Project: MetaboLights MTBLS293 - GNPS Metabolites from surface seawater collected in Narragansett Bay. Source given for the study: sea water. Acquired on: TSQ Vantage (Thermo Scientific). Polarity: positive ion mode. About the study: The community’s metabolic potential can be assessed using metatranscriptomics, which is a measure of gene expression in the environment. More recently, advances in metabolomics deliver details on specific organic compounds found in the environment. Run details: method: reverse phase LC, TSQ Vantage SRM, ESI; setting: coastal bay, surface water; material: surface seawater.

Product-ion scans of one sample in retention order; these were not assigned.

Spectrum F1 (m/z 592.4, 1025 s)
over 50% at m/z 574.3.
15 to 50% at m/z 556.2 538.3.
up to 15% at m/z 554.1 546.1 537.2 398.1 315.7.

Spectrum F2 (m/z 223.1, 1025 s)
over 50% at m/z 205.0 177.0 149.0.
15 to 50% at m/z 223.0 187.1 181.9.
up to 15% at m/z 205.9 195.2 190.0 169.1 163.2 159.2 129.1 98.1.

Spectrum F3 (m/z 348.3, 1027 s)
over 50% at m/z 331.1 266.3 265.1.
15 to 50% at m/z 330.5 329.8 313.2 307.5 306.2 305.5 285.1 248.1 225.3 189.4 119.0.

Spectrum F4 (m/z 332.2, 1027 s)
over 50% at m/z 296.1.
15 to 50% at m/z 314.2.
up to 15% at m/z 332.1 314.9 292.1 291.2 278.2 259.9.

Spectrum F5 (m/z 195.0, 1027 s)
over 50% at m/z 153.8.
15 to 50% at m/z 135.0.
up to 15% at m/z 195.2 177.2 166.2 152.9 138.1 133.1 89.0 57.9.

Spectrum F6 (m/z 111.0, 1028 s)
over 50% at m/z 90.5 89.7.
15 to 50% at m/z 99.4.
up to 15% at m/z 98.8 68.9.

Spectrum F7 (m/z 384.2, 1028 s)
over 50% at m/z 366.5 349.3 348.8 343.2 331.2.
15 to 50% at m/z 384.1 370.0 347.1 339.2 321.0 285.1 277.2 212.3 169.2.

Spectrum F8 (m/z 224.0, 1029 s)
over 50% at m/z 203.0 182.9 164.9.
15 to 50% at m/z 224.1 211.7 206.9 205.1 177.9 177.1 150.2.
up to 15% at m/z 212.4 206.1 163.0 120.8.

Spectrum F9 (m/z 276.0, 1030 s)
over 50% at m/z 234.9.
15 to 50% at m/z 276.1 252.8.
up to 15% at m/z 261.1 258.2 257.1 255.1 248.3 240.0 220.1 217.1 207.4 161.2 155.2.

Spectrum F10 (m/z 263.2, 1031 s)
over 50% at m/z 245.0 217.0 207.1 203.1 157.0.
15 to 50% at m/z 227.3 222.2 221.1 199.2 189.1 185.2 175.1 159.1 147.1.

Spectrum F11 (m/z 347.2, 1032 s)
over 50% at m/z 329.1 264.1.
15 to 50% at m/z 311.2 265.1 200.1 118.1.
up to 15% at m/z 347.4 312.0 298.3 287.9 285.1 229.2 215.1 201.1.

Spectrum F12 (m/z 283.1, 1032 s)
over 50% at m/z 283.3 223.0 139.0 134.0.
15 to 50% at m/z 274.7 265.1 247.2 212.2 211.2 205.0 201.1 188.9 141.2 84.9.
